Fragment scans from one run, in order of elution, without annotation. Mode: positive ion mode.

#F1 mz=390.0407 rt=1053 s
1. 329.867 : 100
2. 88.114 : 87
3. 294.917 : 36
4. 276.896 : 28
5. 107.966 : 26
6. 355.274 : 23
7. 349.059 : 19
8. 102.129 : 17
9. 357.060 : 16
10. 346.029 : 15
11. 149.025 : 15
12. 284.900 : 14
13. 329.946 : 8
14. 80.949 : 7
15. 312.932 : 7
16. 135.004 : 5

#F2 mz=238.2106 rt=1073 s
1. 88.114 : 100
2. 238.212 : 24
3. 196.147 : 6
4. 136.921 : 5
5. 89.118 : 4
6. 221.152 : 4
7. 84.083 : 4
8. 154.096 : 3
9. 196.108 : 2
10. 112.051 : 2
11. 137.095 : 2
12. 179.080 : 2

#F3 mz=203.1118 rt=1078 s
1. 83.000 : 100
2. 143.056 : 96
3. 101.010 : 77
4. 203.113 : 43
5. 143.017 : 18
6. 102.130 : 5
7. 161.068 : 5
8. 143.078 : 3
9. 119.018 : 3
10. 161.095 : 3
11. 91.058 : 2

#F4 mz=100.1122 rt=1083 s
1. 100.114 : 100
2. 55.058 : 100
3. 83.088 : 87
4. 53.042 : 5

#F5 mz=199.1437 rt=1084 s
1. 199.143 : 100
2. 98.977 : 86
3. 157.973 : 79
4. 157.098 : 24
5. 140.006 : 20
6. 138.966 : 19
7. 140.074 : 18
8. 158.012 : 18
9. 116.950 : 17
10. 98.962 : 13
11. 57.940 : 13
12. 181.015 : 12
13. 180.979 : 12
14. 97.992 : 11
15. 71.951 : 10
16. 115.051 : 10
17. 54.989 : 10
18. 114.033 : 8
19. 180.993 : 7
20. 101.106 : 7
21. 99.012 : 7
22. 129.104 : 6
23. 158.025 : 6
24. 117.023 : 4
25. 112.076 : 4
26. 74.098 : 3
27. 59.063 : 3
28. 181.118 : 2

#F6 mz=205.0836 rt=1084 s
1. 118.087 : 100
2. 84.994 : 53
3. 169.974 : 38
4. 145.056 : 31
5. 186.991 : 28
6. 127.959 : 25
7. 103.008 : 13
8. 170.095 : 11
9. 145.013 : 10
10. 135.094 : 10
11. 58.070 : 6
12. 145.021 : 5
13. 103.001 : 4

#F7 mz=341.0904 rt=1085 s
1. 341.093 : 100
2. 280.935 : 13
3. 236.972 : 10
4. 214.958 : 9
5. 165.068 : 8
6. 152.063 : 7
7. 158.905 : 6
8. 229.035 : 6
9. 214.860 : 5
10. 296.955 : 4
11. 296.869 : 4
12. 265.063 : 4
13. 88.113 : 4
14. 206.848 : 4
15. 98.978 : 3
16. 59.062 : 3
17. 280.887 : 3
18. 322.993 : 2
19. 296.970 : 1
20. 240.168 : 1

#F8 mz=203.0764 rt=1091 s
1. 143.057 : 100
2. 82.999 : 71
3. 101.010 : 60
4. 143.018 : 17
5. 101.951 : 8
6. 143.025 : 6
7. 143.119 : 6
8. 203.073 : 6
9. 161.967 : 5
10. 146.072 : 3

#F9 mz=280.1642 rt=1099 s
1. 98.975 : 100
2. 158.994 : 40
3. 159.034 : 37
4. 99.980 : 31
5. 160.036 : 30
6. 280.162 : 27
7. 202.050 : 23
8. 220.097 : 16
9. 149.025 : 16
10. 150.025 : 16
11. 159.996 : 15
12. 219.088 : 15
13. 220.060 : 15
14. 238.157 : 14
15. 220.022 : 11
16. 201.039 : 10
17. 219.050 : 10
18. 88.113 : 8
19. 252.164 : 6
20. 169.097 : 6
21. 113.058 : 6
22. 245.135 : 6
23. 196.115 : 6
24. 238.188 : 6
25. 238.119 : 6
26. 154.061 : 5
27. 184.044 : 5
28. 160.008 : 5

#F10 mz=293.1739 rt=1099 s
1. 256.966 : 100
2. 102.126 : 58
3. 210.162 : 50
4. 293.169 : 24
5. 214.952 : 23
6. 98.976 : 18
7. 172.969 : 16
8. 251.151 : 15
9. 232.921 : 14
10. 172.931 : 12
11. 88.110 : 9
12. 194.089 : 9
13. 274.980 : 5
14. 60.083 : 5
15. 209.121 : 5
16. 174.938 : 4
17. 149.023 : 4

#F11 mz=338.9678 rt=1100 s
1. 338.969 : 100
2. 256.967 : 77
3. 158.996 : 48
4. 219.018 : 29
5. 98.976 : 25
6. 279.074 : 16
7. 219.051 : 14
8. 218.929 : 13
9. 279.045 : 11
10. 154.934 : 10
11. 102.127 : 9
12. 174.940 : 8
13. 252.168 : 6
14. 297.201 : 5
15. 254.143 : 4
16. 193.095 : 4
17. 112.926 : 3
18. 85.043 : 3
19. 279.062 : 2
20. 257.003 : 2
21. 180.972 : 2

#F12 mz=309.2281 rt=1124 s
1. 309.225 : 100
2. 267.188 : 30
3. 267.142 : 24
4. 249.163 : 13
5. 267.157 : 10
6. 143.149 : 10
7. 226.117 : 9
8. 208.102 : 9
9. 188.968 : 9
10. 189.005 : 9
11. 84.080 : 8
12. 226.145 : 6
13. 225.098 : 6
14. 184.105 : 3

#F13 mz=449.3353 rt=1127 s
1. 449.334 : 100
2. 59.063 : 44
3. 238.951 : 16
4. 329.003 : 12
5. 405.040 : 10
6. 222.940 : 8
7. 389.000 : 7

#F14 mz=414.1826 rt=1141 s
1. 88.113 : 100
2. 414.186 : 35
3. 102.129 : 25

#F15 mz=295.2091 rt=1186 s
1. 234.898 : 100
2. 212.140 : 60
3. 162.097 : 43
4. 221.116 : 38
5. 152.049 : 35
6. 194.128 : 31
7. 193.914 : 27
8. 216.888 : 23
9. 175.109 : 21
10. 253.102 : 20
11. 253.170 : 20
12. 194.052 : 18
13. 161.093 : 16
14. 236.136 : 15
15. 234.878 : 15
16. 127.085 : 14
17. 194.080 : 13
18. 278.188 : 11
19. 222.118 : 9
20. 193.127 : 9
21. 126.057 : 7
22. 84.083 : 6

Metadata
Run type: pooled QC
Dataset: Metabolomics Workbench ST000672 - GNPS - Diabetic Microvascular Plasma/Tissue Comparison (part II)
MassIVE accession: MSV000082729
